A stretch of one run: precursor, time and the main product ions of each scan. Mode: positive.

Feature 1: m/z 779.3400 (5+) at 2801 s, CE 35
Weak:
1784.335; 955.367; 945.218; 944.247; 941.247; 937.431; 936.811; 933.304; 931.508; 930.874; 927.526; 909.706; 906.355; 905.633; 766.566; 764.923; 760.878; 759.179
Medium:
1943.633; 956.019; 948.402
Very strong:
949.015

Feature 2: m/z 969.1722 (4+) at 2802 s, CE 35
Weak:
1863.371; 1259.580; 1195.623; 1192.140; 1186.780; 1155.601; 1140.168; 1139.196; 958.259; 953.779; 952.007; 950.928; 946.857; 946.240; 945.315; 944.523; 940.169; 923.431; 922.817
Medium:
1200.817; 918.556
Very strong:
1201.725

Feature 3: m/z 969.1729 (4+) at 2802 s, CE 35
Weak:
1929.833; 1845.919; 1799.334; 1195.798; 1192.816; 1192.052; 1187.063; 958.224; 947.250; 946.314; 945.079; 939.948; 918.693
Medium:
1999.099; 1995.455; 1975.996; 1961.332; 1914.641; 951.169; 923.325
Strong:
1201.082
Very strong:
1201.992

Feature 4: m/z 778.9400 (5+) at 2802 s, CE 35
Weak:
1996.935; 1969.106; 1936.855; 955.002; 948.141; 945.330; 944.369; 941.889; 940.900; 936.968; 931.550; 930.871; 905.664; 769.986; 766.421; 764.729; 760.452; 759.448; 753.747
Medium:
1982.191
Strong:
955.859
Very strong:
948.946

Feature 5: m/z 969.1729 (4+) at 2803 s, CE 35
Weak:
1981.661; 1195.144; 1146.026; 957.719; 944.435; 941.702; 937.240
Medium:
1964.322; 1259.501; 1195.991; 1191.956; 1186.738; 1155.610; 1139.312; 953.557; 950.690; 946.470; 939.860; 922.944; 918.559
Very strong:
1201.709; 1201.071

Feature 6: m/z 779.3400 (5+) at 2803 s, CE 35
Weak:
1984.135; 1977.084; 1952.908; 1912.181; 954.695; 948.154; 945.659; 944.359; 941.831; 941.020; 939.954; 936.672; 931.542; 930.808; 898.130; 770.263; 766.716; 760.563; 759.394
Medium:
955.921
Very strong:
948.998

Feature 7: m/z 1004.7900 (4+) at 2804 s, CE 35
Weak:
1997.478; 1994.053; 1975.126; 1949.078; 1919.094; 1142.354; 1123.399; 975.307; 923.430; 756.417
Medium:
1996.182; 1989.020; 1986.485; 1971.271; 1966.430; 1961.030; 1958.966; 1938.667
Strong:
1987.661; 1963.943; 1129.169
Very strong:
1994.912

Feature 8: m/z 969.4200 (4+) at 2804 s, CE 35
Weak:
1992.845; 1976.720; 1951.855; 1259.461; 1195.296; 1192.697; 1191.927; 1187.080; 1155.858; 1155.113; 1139.395; 1117.742; 953.448; 950.725; 946.223; 944.523; 940.170; 939.408; 918.655; 901.411
Medium:
923.237
Very strong:
1201.429

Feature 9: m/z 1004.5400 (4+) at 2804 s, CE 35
Weak:
1995.159; 1900.523; 1892.364; 1129.145; 1107.128; 984.824; 943.112
Medium:
1997.406; 1984.860; 1950.722; 1942.870; 1941.245; 1905.719; 1860.960; 1119.661; 993.574; 979.653; 756.348
Strong:
1991.375; 1980.760; 1897.302
Very strong:
1963.422

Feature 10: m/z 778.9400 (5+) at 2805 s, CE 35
Weak:
1992.971; 1985.840; 1969.774; 1951.158; 1939.552; 1934.604; 1925.435; 956.431; 955.095; 948.229; 941.250; 937.154; 926.477; 905.565; 758.772
Medium:
1999.630; 1990.770; 1977.889; 1974.258; 955.812; 931.174
Very strong:
948.909

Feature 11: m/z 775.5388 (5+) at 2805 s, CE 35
Medium:
1122.649; 1118.185; 950.720; 926.745; 922.864; 900.889; 894.487; 839.105; 760.973; 756.271; 750.399
Strong:
1975.665; 1967.253; 952.044; 945.643; 927.472; 867.255; 860.256
Very strong:
944.879; 937.157; 933.004; 901.763

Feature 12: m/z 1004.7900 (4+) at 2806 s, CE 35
Weak:
1993.523; 1981.904; 1973.870; 1793.186; 1129.974; 756.124; 630.614
Medium:
1999.728; 1997.800; 1991.145; 1985.192; 1982.720; 1977.724; 1969.726; 1957.234; 1868.401; 1266.286
Strong:
1968.213; 1965.117; 1940.746
Very strong:
1978.808; 1129.048

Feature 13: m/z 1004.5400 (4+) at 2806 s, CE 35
Weak:
1990.363; 1966.100; 1956.665; 1940.151; 1909.674; 1897.073; 1886.460; 1862.860; 1462.175; 1373.629; 1210.620; 1178.763; 1100.515; 945.525
Medium:
1995.358; 1983.689; 1981.524; 1970.472; 1927.521; 1896.265; 1128.972
Very strong:
1954.326

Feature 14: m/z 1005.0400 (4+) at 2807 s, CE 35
Weak:
1986.982; 1984.142; 1980.065; 1977.577; 1930.973; 1925.877; 1866.003; 1863.911; 1784.332; 1289.423; 1260.402; 1228.825; 1130.223; 949.868; 945.526
Medium:
1973.422; 1969.444; 1936.631; 1266.342; 630.486
Strong:
1968.604
Very strong:
1129.227

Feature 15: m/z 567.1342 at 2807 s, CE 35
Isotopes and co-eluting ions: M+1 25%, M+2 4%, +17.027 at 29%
Weak:
557.329; 516.296; 493.387; 481.588; 462.384; 437.378; 431.146; 423.483; 412.416; 389.049; 388.448; 374.454; 281.006; 158.848
Medium:
550.514; 476.981; 458.814; 379.937; 177.098
Strong:
531.188
Very strong:
549.312; 548.318

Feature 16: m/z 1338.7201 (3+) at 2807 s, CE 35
Weak:
1982.101; 1964.668; 1946.875; 1905.945; 1692.674; 1679.463; 1360.713; 1295.570; 1204.800; 1047.800; 630.452
Medium:
1904.974; 1608.018; 1320.976; 1266.460; 1260.508; 1056.387; 974.813
Strong:
1903.992; 1896.336; 1693.976
Very strong:
1693.351

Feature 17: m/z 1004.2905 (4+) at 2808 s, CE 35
Weak:
1973.563; 1971.167; 1963.268; 1957.104; 1955.371; 1917.449; 1839.652; 1222.448; 1131.076; 1130.029; 1072.447; 984.380; 971.664; 950.027; 630.400
Medium:
1998.883; 1933.177; 1920.801; 1266.210
Strong:
1984.148; 1950.826
Very strong:
1129.013

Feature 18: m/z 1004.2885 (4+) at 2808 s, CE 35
Weak:
1999.627; 1990.809; 1989.029; 1984.554; 1975.323; 1967.015; 1946.048; 1930.758; 1929.603; 1896.565; 1351.844; 1129.784; 1129.056; 942.809
Medium:
1979.250; 1977.768; 1972.136; 1968.257; 1947.100; 1942.974; 1900.671
Very strong:
1986.324

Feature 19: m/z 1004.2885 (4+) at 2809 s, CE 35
Weak:
1990.691; 1985.762; 1983.362; 1980.030; 1965.254; 1962.892; 1959.425; 1953.641; 1952.449; 1927.610; 1922.969; 1872.727; 1130.046; 1123.437; 1117.099; 1072.580; 971.865; 949.993
Medium:
1995.992; 1266.345; 630.451
Very strong:
1129.173

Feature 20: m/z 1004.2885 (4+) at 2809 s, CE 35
Weak:
1998.625; 1992.132; 1983.850; 1979.846; 1977.599; 1970.935; 1969.121; 1961.830; 1130.743; 1123.546; 1120.286; 1072.606; 971.803; 950.058; 945.562; 631.511
Medium:
1266.542; 630.434
Very strong:
1129.434

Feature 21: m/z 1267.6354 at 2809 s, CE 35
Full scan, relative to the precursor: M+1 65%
Weak:
1042.435; 743.385; 448.896
Medium:
1258.790; 1230.872; 1178.432; 1132.457; 1122.948; 847.338; 752.663; 648.960
Strong:
1225.238; 1161.763; 1032.750
Very strong:
1217.227; 1212.787; 1203.045; 1200.227

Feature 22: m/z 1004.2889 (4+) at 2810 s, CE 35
Weak:
1997.760; 1987.954; 1980.397; 1969.236; 1945.224; 1943.749; 1938.085; 1927.293; 1920.899; 1917.492; 1903.494; 1799.559; 1228.542; 1072.599; 1056.589; 950.167; 945.663; 630.443
Medium:
1971.654; 1933.701; 1266.315
Very strong:
1129.356

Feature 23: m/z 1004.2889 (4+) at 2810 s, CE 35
Weak:
1996.002; 1991.400; 1990.110; 1984.616; 1967.630; 1965.483; 1955.079; 1951.486; 1942.528; 1919.889; 1892.383; 1130.240; 1123.379; 971.879; 630.398
Medium:
1972.622; 1266.529
Very strong:
1129.382

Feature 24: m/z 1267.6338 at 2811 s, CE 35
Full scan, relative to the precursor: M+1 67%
Medium:
1228.027; 1196.615; 1143.865; 1119.672; 1091.942; 1031.873; 1001.161; 912.484; 618.945
Strong:
1180.655; 1164.030; 993.794; 503.965
Very strong:
1250.223; 1249.242; 1246.175; 1241.945

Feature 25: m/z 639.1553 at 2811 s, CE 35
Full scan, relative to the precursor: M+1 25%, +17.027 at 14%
Medium:
608.455; 596.722; 585.974; 579.922; 520.585; 506.356; 476.216; 427.019; 392.809; 277.792; 254.845
Strong:
622.353; 607.271; 595.326; 588.593; 575.231; 563.403; 561.902; 496.146; 329.303
Very strong:
621.712; 538.325

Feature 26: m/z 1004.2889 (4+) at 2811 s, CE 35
Weak:
1985.555; 1975.022; 1965.333; 1954.519; 1329.455; 1168.125; 1124.495; 984.004
Medium:
1994.594; 1992.220; 1970.845; 1969.620; 1956.384; 1941.100; 1938.092; 1933.381; 1919.618; 1870.885; 1100.723
Strong:
1891.567
Very strong:
1997.291; 1937.056

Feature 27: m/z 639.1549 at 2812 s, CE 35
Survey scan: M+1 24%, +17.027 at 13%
Weak:
621.819; 606.237; 598.842; 554.918; 515.457; 511.508; 499.490; 492.386; 474.262; 423.280; 359.206
Medium:
619.929; 607.399; 591.643; 588.401; 573.658; 571.491; 502.585; 440.875; 180.960
Very strong:
620.964; 207.143

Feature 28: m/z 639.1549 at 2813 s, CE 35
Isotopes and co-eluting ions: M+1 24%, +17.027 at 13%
Medium:
596.578; 581.348; 577.296; 562.610; 539.224; 518.072; 434.305; 431.379; 429.460; 360.301; 207.061
Strong:
607.903; 588.415; 576.154; 573.722; 555.978; 479.270; 475.210; 474.094; 351.808; 208.075
Very strong:
622.086

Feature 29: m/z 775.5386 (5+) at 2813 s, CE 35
Weak:
1122.608; 952.311; 941.103; 940.155; 927.526; 902.806; 860.485; 763.391; 757.580; 756.116; 750.718; 749.508
Medium:
1993.009; 1985.824; 951.660; 926.822; 901.970; 901.229
Strong:
936.976; 932.897; 867.082
Very strong:
944.852

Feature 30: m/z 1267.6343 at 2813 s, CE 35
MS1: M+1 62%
Weak:
1200.866; 1159.790; 511.267
Medium:
1253.176; 1206.593; 1202.487; 1199.712; 1169.155; 973.680; 895.602; 840.748; 807.479; 699.562; 680.219
Strong:
1245.633; 1240.873; 1223.003; 1201.635; 1196.434; 1144.461; 1012.364
Very strong:
1167.629

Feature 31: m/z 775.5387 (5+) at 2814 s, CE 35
Weak:
1939.823
Medium:
1977.685; 1956.767; 1950.622; 1944.326; 1923.940; 952.186; 951.344; 941.492; 940.427; 938.146; 932.748; 927.099; 901.884; 894.179; 860.115
Strong:
1984.655; 945.338; 936.982; 901.209; 867.292
Very strong:
944.733

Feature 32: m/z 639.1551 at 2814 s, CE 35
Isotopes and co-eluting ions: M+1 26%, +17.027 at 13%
Weak:
628.414; 626.753; 623.766; 597.279; 595.849; 575.018; 569.777; 507.754; 499.604; 491.229; 476.684; 397.235
Medium:
619.384; 615.621; 607.290; 579.211; 458.033; 441.118; 440.204; 415.148
Strong:
207.102
Very strong:
620.926

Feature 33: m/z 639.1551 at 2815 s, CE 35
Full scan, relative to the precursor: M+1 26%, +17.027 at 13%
Medium:
621.422; 597.871; 597.141; 577.983; 539.484; 537.057; 474.106; 460.813; 431.726; 271.095; 207.040
Strong:
631.011; 626.005; 622.420; 609.330; 608.391; 607.767; 582.337; 579.096; 573.941
Very strong:
583.319; 499.568

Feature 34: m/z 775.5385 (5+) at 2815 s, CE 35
Weak:
1974.544; 1938.802; 1907.108; 950.718; 941.650; 940.179; 932.742; 929.874; 916.787; 901.682; 900.991; 898.717; 894.389; 866.978; 860.120; 760.783; 756.347; 749.781
Medium:
951.844; 927.105
Strong:
936.909
Very strong:
944.921

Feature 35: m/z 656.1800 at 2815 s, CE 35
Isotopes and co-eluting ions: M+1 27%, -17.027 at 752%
Weak:
637.604; 623.841; 607.177; 586.308; 579.279; 570.138; 557.048; 550.982; 340.865; 294.328
Medium:
638.599; 625.128; 623.040; 609.300; 605.404; 596.416; 581.307; 511.505; 494.098; 488.532
Strong:
646.554
Very strong:
643.875

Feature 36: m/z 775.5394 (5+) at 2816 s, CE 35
Weak:
1997.752; 1996.612; 951.215; 947.430; 941.602; 940.505; 932.762; 930.162; 916.324; 912.483; 902.536; 901.556; 867.231; 860.086; 760.990; 756.674; 750.233
Medium:
952.076; 937.447; 936.726; 927.236
Very strong:
944.963

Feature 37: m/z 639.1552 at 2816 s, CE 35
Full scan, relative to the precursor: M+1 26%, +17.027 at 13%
Weak:
621.953; 615.659; 606.928; 606.062; 597.214; 591.096; 573.123; 442.291; 441.206; 423.201; 414.870; 345.107; 277.133
Medium:
620.321; 582.118; 506.224; 474.329; 358.902; 205.779; 181.147
Very strong:
621.036; 207.087

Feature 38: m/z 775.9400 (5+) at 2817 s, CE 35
Weak:
1989.931; 1967.637; 1941.274; 951.209; 941.215; 940.189; 933.266; 932.596; 930.406; 902.808; 902.109; 901.220; 894.531; 766.639; 763.295; 760.774; 756.114; 749.787
Medium:
951.999; 927.173
Strong:
937.007
Very strong:
944.873

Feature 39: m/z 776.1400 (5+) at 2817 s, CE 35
Weak:
1997.605; 1976.302; 952.290; 941.517; 940.731; 932.392; 930.018; 927.664; 926.958; 901.713; 894.350; 867.539; 761.028; 756.856; 755.956; 749.927
Medium:
951.653; 937.219; 936.542
Very strong:
944.982

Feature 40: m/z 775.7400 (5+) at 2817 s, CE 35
Weak:
1996.457; 1993.210; 1980.842; 1962.964; 1944.759; 951.376; 941.379; 940.328; 937.975; 932.544; 930.179; 916.576; 901.408; 895.176; 894.201; 760.701; 750.584; 749.675
Medium:
951.984; 927.158
Strong:
936.875
Very strong:
944.850

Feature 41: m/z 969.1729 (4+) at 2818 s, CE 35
Weak:
1996.540; 1268.526; 1258.999; 1235.577; 1195.932; 1192.510; 1139.734; 951.251; 950.401; 946.331; 939.676; 937.841; 916.006
Medium:
1259.724; 1191.868; 1186.822; 958.189; 944.740; 922.640; 918.672
Strong:
923.252
Very strong:
1201.392

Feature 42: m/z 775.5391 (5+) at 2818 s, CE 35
Weak:
1970.474; 1942.351; 951.349; 941.247; 940.311; 932.618; 929.819; 920.102; 912.460; 901.261; 894.420; 763.221; 760.742; 756.210; 749.745
Medium:
952.013; 927.081
Strong:
936.884
Very strong:
944.829

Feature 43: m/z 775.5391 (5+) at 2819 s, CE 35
Weak:
1998.309; 1985.414; 1952.856; 1907.355; 951.078; 947.212; 946.097; 940.422; 937.890; 927.521; 912.569; 902.933; 766.662; 761.151; 756.189; 750.346; 749.701
Medium:
941.445
Strong:
952.100; 937.004
Very strong:
945.347; 944.731

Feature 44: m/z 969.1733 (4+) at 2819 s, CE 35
Weak:
919.939
Medium:
1934.328; 1268.938; 1260.175; 1259.335; 1254.041; 1249.877; 1195.282; 1192.203; 1139.388; 951.598; 950.832; 946.231; 945.013; 941.833; 924.120; 918.950; 916.240
Strong:
1202.324; 958.330
Very strong:
1201.432; 923.184

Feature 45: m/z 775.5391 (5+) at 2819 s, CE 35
Weak:
1979.774; 1885.641; 947.389; 941.231; 940.498; 937.771; 932.328; 929.832; 920.100; 916.565; 902.345; 901.376; 894.144; 766.730; 760.650; 755.986; 749.657
Medium:
1991.579; 927.107
Strong:
951.821; 936.778
Very strong:
944.678

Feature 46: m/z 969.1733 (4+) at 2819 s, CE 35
Weak:
1268.721; 1253.776; 1249.919; 1248.699; 1235.685; 1195.768; 1186.297; 951.720; 943.962; 936.885
Medium:
1259.324; 1191.984; 1139.499; 958.166; 950.683; 946.342; 944.848; 939.739; 918.628; 916.055
Strong:
922.981
Very strong:
1201.254

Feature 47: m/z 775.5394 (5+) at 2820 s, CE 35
Weak:
1989.199; 1961.234; 1943.177; 1927.269; 951.167; 947.266; 941.447; 940.472; 933.156; 930.057; 912.165; 902.263; 901.317; 894.438; 760.899; 756.112; 749.686; 732.932
Medium:
951.791; 927.119
Strong:
936.839
Very strong:
944.797

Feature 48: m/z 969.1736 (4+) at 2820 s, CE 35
Medium:
1980.798; 1269.435; 1260.086; 1259.370; 1202.790; 1195.707; 1192.093; 1186.967; 1139.913; 958.779; 958.065; 951.465; 947.426; 945.442; 944.815; 940.450; 919.230; 918.560; 916.269
Strong:
1201.211
Very strong:
1201.868; 923.355

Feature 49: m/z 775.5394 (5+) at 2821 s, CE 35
Weak:
1998.696; 1997.630; 951.470; 950.824; 947.638; 941.331; 940.482; 938.514; 936.566; 933.186; 930.114; 928.156; 894.400; 766.845; 761.051; 749.912; 733.269
Medium:
927.244
Strong:
952.147; 944.712; 937.191
Very strong:
945.333

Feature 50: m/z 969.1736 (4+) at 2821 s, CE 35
Weak:
1980.614; 1253.380; 1248.151; 1235.674; 1196.818; 943.723; 941.426; 936.923; 916.062
Medium:
1195.385; 1192.033; 1186.614; 1139.324; 958.151; 951.719; 950.805; 946.391; 944.846; 918.590
Strong:
1259.404; 923.109
Very strong:
1201.234

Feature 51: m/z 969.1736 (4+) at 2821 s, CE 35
Weak:
950.815; 922.823; 918.504
Medium:
1951.753; 1268.937; 1260.289; 1236.139; 1193.141; 1192.177; 1187.089; 1139.523; 958.405; 946.571; 945.488; 944.799; 941.394; 919.272; 916.171
Strong:
1259.570; 1202.563
Very strong:
1201.589; 923.511

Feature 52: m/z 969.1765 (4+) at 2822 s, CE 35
Weak:
946.721; 940.576
Medium:
1268.589; 1253.701; 1195.495; 1192.652; 1191.834; 1187.131; 1139.333; 958.369; 951.728; 950.334; 945.402; 944.587; 937.769; 936.796; 922.685; 918.839
Strong:
1259.490; 1202.063
Very strong:
1201.292; 923.325

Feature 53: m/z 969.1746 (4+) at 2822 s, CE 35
Weak:
1805.746; 1249.940; 1191.732; 958.717; 957.980; 950.722; 941.777; 940.606; 937.762; 936.885; 916.105
Medium:
1996.839; 1260.250; 1259.379; 1192.615; 1139.361; 951.824; 946.928; 944.867; 918.769
Strong:
923.262
Very strong:
1201.644

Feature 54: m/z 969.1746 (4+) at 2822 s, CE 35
Weak:
1250.431; 936.838; 926.643
Medium:
1259.897; 1259.140; 1254.105; 1195.828; 1193.050; 1192.239; 1139.281; 958.170; 951.875; 951.010; 944.820; 940.805; 939.984; 922.748; 918.841; 916.167
Strong:
1201.080
Very strong:
1202.028; 923.452

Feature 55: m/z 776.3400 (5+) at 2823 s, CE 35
Weak:
941.718; 940.954; 938.461; 936.428; 933.004; 930.473; 927.861; 912.490; 905.225; 902.409; 901.491; 894.840; 766.850; 760.840; 756.078; 749.911; 733.025
Medium:
927.155
Strong:
952.007; 945.485; 937.145
Very strong:
944.828

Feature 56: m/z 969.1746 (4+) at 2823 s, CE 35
Weak:
1989.859; 1981.907; 1268.522; 1253.403; 1186.800; 1155.482; 953.490; 951.823; 937.751; 936.701
Medium:
1259.340; 1195.364; 1192.107; 1139.355; 958.015; 946.260; 944.865; 939.656; 918.602; 916.079
Strong:
922.989
Very strong:
1201.252

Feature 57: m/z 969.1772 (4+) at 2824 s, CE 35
Weak:
941.706
Medium:
1993.738; 1269.241; 1259.082; 1195.587; 1192.502; 1191.731; 1139.303; 958.320; 951.716; 950.749; 946.707; 940.206; 936.930; 927.371; 918.740; 916.396
Strong:
1259.773; 1201.082; 945.071
Very strong:
1201.813; 923.299

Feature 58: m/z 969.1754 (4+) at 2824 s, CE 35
Medium:
1997.231; 1268.937; 1260.255; 1195.968; 1192.818; 1192.055; 1186.656; 1140.038; 1139.365; 958.105; 951.533; 950.710; 946.259; 945.259; 944.501; 932.693; 918.628; 916.366
Strong:
1259.310; 1202.111
Very strong:
1201.345; 923.198

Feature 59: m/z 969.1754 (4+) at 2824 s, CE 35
Weak:
1269.271; 1259.215; 1249.940; 1248.885; 1155.875; 940.765; 937.462
Medium:
1259.965; 1202.548; 1192.291; 1186.998; 1139.629; 958.692; 951.825; 950.769; 946.594; 944.973; 918.738; 916.397
Strong:
924.024; 923.209
Very strong:
1201.596

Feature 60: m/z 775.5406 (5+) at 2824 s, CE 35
Weak:
1989.122; 951.516; 944.414; 941.326; 940.508; 930.207; 927.402; 901.438; 894.563; 766.850; 750.035
Medium:
952.306
Strong:
937.232
Very strong:
945.163

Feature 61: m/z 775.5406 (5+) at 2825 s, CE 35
Weak:
1984.918; 1973.193; 947.440; 941.251; 940.196; 937.886; 916.120; 901.325; 898.295; 894.128; 766.706; 760.756; 757.150; 756.004; 749.602; 733.032
Medium:
951.679; 926.948
Strong:
936.727
Very strong:
944.699

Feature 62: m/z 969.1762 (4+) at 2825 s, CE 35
Weak:
1260.182; 1253.435; 952.404; 936.945
Medium:
1997.699; 1268.890; 1259.265; 1200.884; 1192.044; 1187.090; 1139.556; 958.187; 951.499; 950.666; 946.627; 945.136; 944.134; 939.678; 918.720; 916.311
Strong:
923.208
Very strong:
1201.698

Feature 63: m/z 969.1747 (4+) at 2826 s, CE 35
Weak:
936.937
Medium:
1991.784; 1260.082; 1259.270; 1253.958; 1195.601; 1192.225; 1187.339; 1139.503; 957.957; 950.872; 946.384; 944.991; 944.334; 939.982; 937.770; 919.142; 918.438; 916.129
Strong:
1201.050
Very strong:
1201.849; 923.298

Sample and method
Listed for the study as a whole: food metagenome, blank sample
Mass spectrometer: LTQ-FT (Thermo Fisher Scientific)
Sample: food: Tofu; organism: food metagenome
Project: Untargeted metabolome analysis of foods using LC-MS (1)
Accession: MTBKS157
